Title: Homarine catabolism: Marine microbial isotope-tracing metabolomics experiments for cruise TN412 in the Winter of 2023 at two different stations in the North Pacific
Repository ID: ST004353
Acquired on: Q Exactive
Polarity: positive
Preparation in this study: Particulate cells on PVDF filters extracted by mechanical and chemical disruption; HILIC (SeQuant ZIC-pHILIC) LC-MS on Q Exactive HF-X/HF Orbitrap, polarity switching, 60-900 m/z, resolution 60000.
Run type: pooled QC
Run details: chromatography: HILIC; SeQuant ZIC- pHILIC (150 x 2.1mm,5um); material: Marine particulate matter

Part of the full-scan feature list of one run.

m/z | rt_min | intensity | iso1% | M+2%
239.149 | 2.03 | 6.9e5 | 12 | -
157.084 | 2.07 | 4.0e5 | - | -
114.092 | 2.10 | 3.9e6 | 7 | -
212.149 | 2.12 | 3.3e6 | 10 | 1
302.196 | 2.12 | 3.1e6 | 18 | 2
217.105 | 2.12 | 2.1e6 | 8 | -
83.061 | 2.12 | 9.7e5 | 6 | -
98.072 | 2.12 | 9.1e5 | - | -
133.086 | 2.12 | 5.7e5 | 5 | -
73.077 | 2.12 | 5.7e5 | - | -
112.087 | 2.12 | 4.8e5 | - | -
177.112 | 2.12 | 4.3e5 | - | -
101.071 | 2.12 | 4.3e5 | - | -
195.123 | 2.13 | 2.2e7 | 8 | 1
240.181 | 2.13 | 1.9e6 | 10 | -
89.060 | 2.13 | 3.9e5 | - | -
227.176 | 2.24 | 5.6e5 | 15 | -
202.180 | 2.25 | 1.2e7 | 12 | 1
126.055 | 2.25 | 5.6e5 | - | -
151.097 | 2.28 | 3.2e6 | 6 | 1
168.123 | 2.28 | 1.4e6 | 7 | -
247.167 | 2.30 | 1.5e6 | 14 | -
239.139 | 2.30 | 1.3e6 | 12 | -
124.087 | 2.30 | 1.1e6 | 5 | -
100.076 | 2.30 | 7.2e5 | 7 | -
284.197 | 2.30 | 5.2e5 | 15 | -
206.139 | 2.30 | 4.0e5 | 9 | -
217.107 | 2.35 | 4.8e5 | 10 | -
118.065 | 2.38 | 9.7e5 | - | -
284.171 | 2.45 | 6.0e5 | 12 | -
267.144 | 2.47 | 3.7e5 | 17 | -
96.045 | 2.51 | 1.4e6 | 6 | -
74.097 | 2.62 | 7.5e5 | - | -
123.056 | 2.74 | 1.4e6 | 6 | -
74.097 | 2.99 | 7.5e5 | - | -
130.086 | 3.17 | 2.1e6 | - | -
148.097 | 3.17 | 1.6e6 | 8 | -
98.072 | 3.19 | 7.1e5 | - | -
85.077 | 3.19 | 3.7e5 | - | -
96.089 | 3.27 | 3.9e5 | - | -
114.092 | 3.31 | 4.5e5 | - | -
112.087 | 3.34 | 3.7e5 | - | -
284.171 | 3.60 | 3.7e5 | - | -
98.072 | 3.63 | 9.2e5 | - | -
98.072 | 3.77 | 1.6e6 | - | -
73.077 | 3.77 | 8.0e5 | - | -
112.087 | 3.77 | 5.9e5 | - | -
101.071 | 3.77 | 5.7e5 | - | -
118.065 | 3.80 | 1.1e6 | - | -
252.109 | 3.83 | 6.2e5 | - | -
98.072 | 3.96 | 8.9e5 | - | -
112.087 | 3.96 | 6.2e5 | - | -
97.077 | 3.96 | 3.9e5 | - | -
110.072 | 3.96 | 3.9e5 | - | -
150.113 | 4.00 | 1.0e6 | 7 | -
114.092 | 4.02 | 4.4e5 | - | -
96.089 | 4.11 | 3.9e5 | - | -
121.040 | 4.16 | 4.9e5 | - | -
74.097 | 4.17 | 5.6e5 | - | -
98.072 | 4.19 | 1.2e6 | - | -
112.087 | 4.19 | 9.1e5 | - | -
97.077 | 4.19 | 5.4e5 | - | -
110.072 | 4.19 | 5.2e5 | - | -
122.072 | 4.19 | 4.8e5 | - | -
137.082 | 4.19 | 4.3e5 | - | -
74.097 | 4.29 | 5.7e5 | - | -
74.097 | 4.35 | 5.2e5 | - | -
114.092 | 4.35 | 4.4e5 | - | -
88.076 | 4.35 | 4.3e5 | - | -
118.065 | 4.57 | 9.1e5 | - | -
98.072 | 4.63 | 2.2e6 | 5 | -
73.077 | 4.63 | 1.8e6 | - | -
112.087 | 4.63 | 1.3e6 | 6 | -
101.071 | 4.63 | 1.1e6 | - | -
97.077 | 4.63 | 7.2e5 | - | -
140.082 | 4.63 | 6.3e5 | - | -
110.072 | 4.63 | 6.2e5 | - | -
137.082 | 4.63 | 5.1e5 | - | -
122.072 | 4.63 | 4.8e5 | - | -
151.098 | 4.63 | 3.7e5 | - | -
114.092 | 4.65 | 4.2e5 | - | -
74.097 | 4.66 | 6.3e5 | - | -
96.089 | 4.66 | 3.8e5 | - | -
74.097 | 4.75 | 5.9e5 | - | -
120.102 | 4.75 | 3.8e5 | 6 | -
272.970 | 4.77 | 3.9e5 | - | -
118.065 | 4.78 | 1.0e6 | - | -
124.040 | 4.80 | 3.5e6 | 7 | 1
114.092 | 4.95 | 4.4e5 | - | -
96.089 | 4.97 | 3.8e5 | - | -
85.077 | 5.01 | 4.1e5 | - | -
74.097 | 5.07 | 5.7e5 | - | -
268.104 | 5.12 | 4.5e6 | 12 | 1
214.065 | 5.14 | 6.7e5 | - | -
118.065 | 5.30 | 1.0e6 | - | -
137.059 | 5.32 | 4.3e5 | 16 | -
136.062 | 5.35 | 7.0e6 | 6 | 1
114.092 | 5.46 | 4.5e5 | - | -
95.086 | 5.49 | 5.3e6 | 7 | -
73.077 | 5.72 | 5.0e6 | - | -
98.072 | 5.72 | 4.2e6 | - | -
112.087 | 5.72 | 2.5e6 | - | -
101.071 | 5.72 | 2.3e6 | - | -
97.077 | 5.72 | 1.2e6 | - | -
110.072 | 5.72 | 1.0e6 | - | -
140.082 | 5.72 | 1.0e6 | - | -
124.087 | 5.72 | 9.5e5 | 6 | -
137.082 | 5.72 | 9.3e5 | - | -
122.072 | 5.72 | 9.1e5 | - | -
102.067 | 5.72 | 6.8e5 | - | -
151.098 | 5.72 | 5.9e5 | - | -
136.087 | 5.72 | 5.8e5 | - | -
125.082 | 5.72 | 5.7e5 | - | -
84.056 | 5.72 | 5.7e5 | - | -
154.098 | 5.72 | 5.4e5 | - | -
87.092 | 5.72 | 5.2e5 | - | -
117.066 | 5.72 | 5.2e5 | - | -
89.072 | 5.72 | 4.5e5 | - | -
123.067 | 5.72 | 4.5e5 | - | -
99.056 | 5.72 | 4.4e5 | - | -
179.093 | 5.72 | 4.2e5 | - | -
115.087 | 5.72 | 3.8e5 | - | -
126.066 | 5.72 | 3.7e5 | - | -
85.077 | 5.73 | 6.0e5 | - | -
114.092 | 5.76 | 4.6e5 | - | -
338.342 | 5.79 | 1.2e6 | - | -
98.072 | 5.85 | 1.1e6 | - | -
73.077 | 5.85 | 5.5e5 | - | -
265.004 | 5.92 | 5.1e5 | 4 | -
107.967 | 5.92 | 5.0e5 | - | -
98.072 | 5.95 | 1.7e6 | - | -
73.077 | 5.95 | 1.4e6 | - | -
112.087 | 5.95 | 9.6e5 | - | -
101.071 | 5.95 | 7.7e5 | - | -
110.072 | 5.95 | 4.7e5 | - | -
97.077 | 5.95 | 4.6e5 | - | -
140.082 | 5.95 | 4.5e5 | - | -
122.072 | 5.95 | 4.1e5 | - | -
154.053 | 6.10 | 9.0e5 | - | -
98.072 | 6.20 | 2.4e6 | - | -
73.077 | 6.20 | 9.9e5 | - | -
112.087 | 6.20 | 8.9e5 | - | -
101.071 | 6.20 | 7.3e5 | - | -
140.082 | 6.20 | 5.5e5 | - | -
110.072 | 6.20 | 4.2e5 | - | -
97.077 | 6.20 | 4.0e5 | - | -
114.092 | 6.23 | 4.7e5 | - | -
62.982 | 6.26 | 4.7e5 | - | -
276.196 | 6.30 | 8.8e5 | - | -
146.075 | 6.36 | 7.0e7 | - | -
112.112 | 6.36 | 5.8e7 | 8 | -
138.055 | 6.36 | 5.0e7 | 8 | -
145.072 | 6.36 | 1.9e7 | - | -
145.078 | 6.36 | 5.0e6 | - | -
144.069 | 6.36 | 4.5e6 | - | -
128.954 | 6.36 | 2.4e6 | - | -
144.075 | 6.36 | 1.5e6 | - | -
139.052 | 6.36 | 5.9e5 | - | -
142.062 | 6.36 | 4.8e5 | - | -
94.066 | 6.36 | 4.6e5 | - | -
143.066 | 6.37 | 1.5e6 | - | -
96.089 | 6.37 | 4.1e5 | - | -
83.061 | 6.39 | 8.7e5 | 6 | -
204.129 | 6.39 | 5.8e5 | - | -
101.083 | 6.40 | 6.2e5 | - | -
247.167 | 6.42 | 5.0e5 | 15 | -
118.065 | 6.45 | 1.1e6 | - | -
239.139 | 6.45 | 9.6e5 | - | -
61.040 | 6.57 | 1.5e6 | - | -
98.072 | 6.59 | 9.9e5 | - | -
112.087 | 6.62 | 4.5e5 | - | -
118.065 | 6.73 | 9.9e5 | - | -
120.081 | 6.73 | 8.1e5 | 11 | 2
74.097 | 6.74 | 6.0e5 | - | -
166.086 | 6.77 | 8.9e5 | 10 | -
118.065 | 6.85 | 9.6e5 | - | -
88.076 | 6.91 | 4.0e5 | - | -
192.123 | 6.96 | 3.9e5 | 9 | -
118.065 | 7.02 | 9.7e5 | - | -
120.102 | 7.14 | 4.9e5 | 7 | -
118.065 | 7.20 | 9.0e5 | - | -
159.028 | 7.23 | 6.3e5 | 7 | -
137.046 | 7.25 | 3.6e6 | 7 | -
118.065 | 7.25 | 9.4e5 | - | -
114.092 | 7.26 | 3.7e5 | - | -
118.065 | 7.34 | 1.0e6 | - | -
62.061 | 7.36 | 4.6e5 | - | -
144.102 | 7.37 | 1.9e6 | 8 | -
150.113 | 7.37 | 6.3e5 | 7 | -
112.087 | 7.39 | 5.0e6 | - | -
98.072 | 7.39 | 3.5e6 | - | -
97.077 | 7.39 | 2.9e6 | - | -
110.072 | 7.39 | 2.0e6 | - | -
137.082 | 7.39 | 1.8e6 | - | -
124.087 | 7.39 | 1.7e6 | - | -
122.072 | 7.39 | 1.6e6 | - | -
140.082 | 7.39 | 1.5e6 | - | -
151.098 | 7.39 | 1.3e6 | - | -
136.087 | 7.39 | 1.2e6 | - | -
123.067 | 7.39 | 9.3e5 | - | -
154.098 | 7.39 | 9.0e5 | - | -
95.061 | 7.39 | 8.9e5 | - | -
149.082 | 7.39 | 7.7e5 | - | -
126.066 | 7.39 | 6.7e5 | - | -
111.092 | 7.39 | 6.6e5 | - | -
73.077 | 7.39 | 6.6e5 | - | -
125.082 | 7.39 | 6.3e5 | - | -
101.071 | 7.39 | 6.0e5 | - | -
99.067 | 7.39 | 5.9e5 | - | -
165.114 | 7.39 | 5.4e5 | - | -
125.071 | 7.39 | 5.3e5 | - | -
109.076 | 7.39 | 5.3e5 | - | -
167.093 | 7.39 | 5.2e5 | - | -
139.098 | 7.39 | 5.1e5 | - | -
152.082 | 7.39 | 4.6e5 | - | -
126.103 | 7.39 | 4.6e5 | - | -
138.066 | 7.39 | 4.6e5 | - | -
166.098 | 7.39 | 4.5e5 | - | -
85.077 | 7.39 | 4.2e5 | - | -
148.087 | 7.39 | 4.2e5 | - | -
108.056 | 7.39 | 4.1e5 | - | -
138.103 | 7.39 | 4.0e5 | - | -
207.124 | 7.39 | 3.9e5 | - | -
118.065 | 7.45 | 9.3e5 | - | -
132.102 | 7.48 | 6.0e6 | 7 | -
127.073 | 7.51 | 7.3e5 | 4 | -
74.097 | 7.51 | 6.6e5 | - | -
184.064 | 7.56 | 5.4e5 | 7 | -
76.076 | 7.57 | 1.5e7 | 4 | -
151.144 | 7.59 | 4.9e5 | 9 | -
118.065 | 7.60 | 9.8e5 | - | -
206.139 | 7.62 | 1.3e6 | - | -
112.051 | 7.68 | 4.5e6 | 5 | -
157.097 | 7.68 | 1.5e6 | 8 | -
114.092 | 7.68 | 4.2e5 | - | -
162.113 | 7.75 | 6.6e5 | 8 | -
182.067 | 7.77 | 4.0e5 | - | -
74.097 | 7.86 | 9.4e5 | - | -
118.066 | 7.91 | 1.2e6 | - | -
179.005 | 7.92 | 4.2e5 | - | -
83.061 | 8.04 | 5.1e5 | - | -
73.077 | 8.04 | 3.8e5 | - | -
118.086 | 8.06 | 2.6e8 | 6 | -
119.083 | 8.06 | 2.1e6 | - | -
204.123 | 8.06 | 9.2e5 | 10 | -
141.066 | 8.06 | 3.8e5 | - | -
124.100 | 8.07 | 1.6e6 | - | -
176.139 | 8.07 | 1.1e6 | 10 | -
118.066 | 8.10 | 1.1e6 | - | -
132.102 | 8.10 | 8.9e5 | - | -
114.092 | 8.10 | 4.8e5 | - | -
123.097 | 8.12 | 3.9e5 | - | -
61.040 | 8.16 | 3.7e5 | - | -
150.058 | 8.27 | 5.7e5 | - | -
73.077 | 8.30 | 2.5e7 | - | -
112.087 | 8.30 | 1.7e7 | - | -
98.072 | 8.30 | 1.7e7 | - | -
101.071 | 8.30 | 1.5e7 | - | -
97.076 | 8.30 | 1.2e7 | - | -
110.072 | 8.30 | 5.7e6 | - | -
140.082 | 8.30 | 5.6e6 | - | -
124.087 | 8.30 | 5.1e6 | - | -
122.071 | 8.30 | 4.5e6 | - | -
137.082 | 8.30 | 4.5e6 | - | -
102.067 | 8.30 | 3.4e6 | - | -
136.087 | 8.30 | 3.4e6 | - | -
151.098 | 8.30 | 3.4e6 | - | -
85.077 | 8.30 | 3.3e6 | - | -
87.092 | 8.30 | 3.2e6 | - | -
111.092 | 8.30 | 3.2e6 | - | -
83.061 | 8.30 | 2.9e6 | 3 | -
146.075 | 8.30 | 2.8e6 | - | -
84.056 | 8.30 | 2.3e6 | - | -
123.067 | 8.30 | 2.2e6 | - | -
95.061 | 8.30 | 2.1e6 | - | -
138.055 | 8.30 | 2.1e6 | - | -
126.066 | 8.30 | 2.0e6 | - | -
113.071 | 8.30 | 2.0e6 | - | -
163.098 | 8.30 | 2.0e6 | - | -
117.066 | 8.30 | 1.8e6 | - | -
179.093 | 8.30 | 1.7e6 | - | -
125.082 | 8.30 | 1.7e6 | - | -
149.082 | 8.30 | 1.7e6 | - | -
99.056 | 8.30 | 1.5e6 | - | -
165.114 | 8.30 | 1.5e6 | - | -
164.093 | 8.30 | 1.4e6 | - | -
125.071 | 8.30 | 1.4e6 | - | -
128.082 | 8.30 | 1.3e6 | - | -
89.071 | 8.30 | 1.3e6 | - | -
127.087 | 8.30 | 1.3e6 | - | -
152.082 | 8.30 | 1.3e6 | - | -
166.098 | 8.30 | 1.3e6 | - | -
109.076 | 8.30 | 1.2e6 | - | -
114.066 | 8.30 | 1.1e6 | - | -
194.104 | 8.30 | 1.1e6 | - | -
76.076 | 8.30 | 1.1e6 | - | -
138.066 | 8.30 | 1.1e6 | - | -
108.056 | 8.30 | 1.1e6 | - | -
100.051 | 8.30 | 1.1e6 | - | -
190.108 | 8.30 | 1.0e6 | 9 | -
75.056 | 8.30 | 1.0e6 | - | -
86.061 | 8.30 | 9.2e5 | - | -
111.056 | 8.30 | 8.0e5 | - | -
153.077 | 8.30 | 7.6e5 | - | -
103.087 | 8.30 | 7.5e5 | - | -
207.124 | 8.30 | 7.1e5 | - | -
176.093 | 8.30 | 5.8e5 | - | -
157.097 | 8.30 | 5.8e5 | - | -
222.135 | 8.30 | 5.6e5 | - | -
232.119 | 8.30 | 5.4e5 | - | -
87.056 | 8.30 | 5.3e5 | - | -
129.066 | 8.30 | 4.7e5 | - | -
123.055 | 8.30 | 4.6e5 | - | -
96.056 | 8.30 | 4.3e5 | - | -
166.108 | 8.30 | 4.3e5 | - | -
195.088 | 8.30 | 4.2e5 | - | -
236.114 | 8.30 | 4.0e5 | - | -
135.067 | 8.30 | 3.8e5 | - | -
141.066 | 8.30 | 3.8e5 | - | -
130.050 | 8.32 | 3.8e5 | - | -
234.077 | 8.33 | 1.3e6 | 8 | 7
194.085 | 8.33 | 4.0e5 | - | -
170.970 | 8.35 | 3.8e5 | - | -
164.057 | 8.35 | 3.7e5 | 9 | -
137.046 | 8.42 | 1.2e6 | 7 | -
291.070 | 8.46 | 6.2e5 | - | -
141.031 | 8.47 | 6.9e5 | 4 | -
114.092 | 8.56 | 4.1e5 | - | -
138.055 | 8.61 | 3.7e6 | 8 | -
118.065 | 8.61 | 1.1e6 | - | -
62.061 | 8.66 | 5.5e5 | - | -
171.113 | 8.69 | 2.3e6 | 10 | -
213.099 | 8.69 | 1.3e6 | - | -
128.954 | 8.69 | 9.0e5 | - | -
268.015 | 8.69 | 5.9e5 | - | -
158.154 | 8.69 | 5.2e5 | - | -
114.092 | 8.69 | 4.5e5 | - | -
112.051 | 8.75 | 4.7e5 | - | -
112.051 | 8.84 | 6.8e5 | - | -
62.061 | 8.84 | 4.9e5 | - | -
118.066 | 8.86 | 1.1e6 | - | -
180.125 | 8.86 | 7.7e5 | - | -
143.082 | 8.86 | 7.1e5 | 8 | -
181.122 | 8.86 | 7.0e5 | - | -
163.098 | 8.86 | 6.9e5 | - | -
175.108 | 8.88 | 1.4e6 | 13 | 7
158.081 | 8.88 | 8.3e5 | - | -
114.092 | 8.95 | 4.1e5 | - | -
162.113 | 8.97 | 8.8e6 | 9 | 1
94.046 | 9.01 | 4.8e5 | 12 | -
174.039 | 9.03 | 2.2e6 | 6 | -
152.057 | 9.05 | 7.7e6 | 6 | -
148.097 | 9.05 | 5.8e6 | 7 | 1
146.118 | 9.08 | 7.4e5 | 9 | -
236.149 | 9.09 | 1.0e7 | 11 | -
118.065 | 9.11 | 1.1e6 | - | -
139.050 | 9.11 | 7.4e5 | - | -
125.038 | 9.14 | 5.6e5 | - | -
212.095 | 9.18 | 1.6e7 | - | -
121.032 | 9.18 | 5.7e6 | 4 | 5
104.071 | 9.18 | 3.3e6 | - | -
165.058 | 9.18 | 2.2e6 | 5 | 4
180.102 | 9.18 | 1.2e6 | 13 | -
173.092 | 9.18 | 5.9e5 | 9 | -
62.061 | 9.18 | 5.7e5 | - | -
164.092 | 9.21 | 4.2e5 | 9 | 37
160.097 | 9.23 | 3.3e6 | - | -
277.090 | 9.26 | 9.1e5 | - | -
143.082 | 9.28 | 5.9e5 | 6 | -
94.046 | 9.28 | 4.9e5 | - | -
72.081 | 9.29 | 4.5e5 | - | -
114.092 | 9.37 | 3.9e5 | - | -
94.046 | 9.42 | 4.9e5 | 14 | -
118.065 | 9.45 | 1.1e6 | - | -
114.092 | 9.45 | 4.6e5 | - | -
155.082 | 9.54 | 6.8e6 | 7 | 1
106.087 | 9.56 | 5.4e6 | 4 | 1
88.076 | 9.57 | 7.5e5 | - | -
94.046 | 9.61 | 5.4e5 | - | -
139.050 | 9.68 | 9.5e5 | 9 | -
114.092 | 9.70 | 3.8e5 | - | -
116.071 | 9.72 | 9.5e6 | 6 | 11
70.066 | 9.73 | 1.2e6 | 6 | -
94.046 | 9.75 | 5.7e5 | - | -
114.092 | 9.78 | 4.0e5 | 9 | -
164.092 | 9.83 | 1.3e6 | - | -
139.018 | 9.84 | 3.9e5 | - | -
198.089 | 9.87 | 1.1e6 | 7 | -
152.071 | 9.93 | 7.6e5 | 8 | -
416.178 | 9.97 | 3.8e5 | - | -
98.072 | 9.98 | 1.3e6 | 4 | -
112.087 | 9.98 | 1.1e6 | - | -
110.072 | 9.98 | 7.1e5 | - | -
73.077 | 9.98 | 6.2e5 | - | -
97.077 | 9.98 | 6.1e5 | - | -
137.082 | 9.98 | 5.3e5 | - | -
122.072 | 9.98 | 4.6e5 | - | -
101.071 | 9.98 | 4.2e5 | - | -
140.082 | 9.98 | 4.2e5 | - | -
128.954 | 9.98 | 3.8e5 | - | -
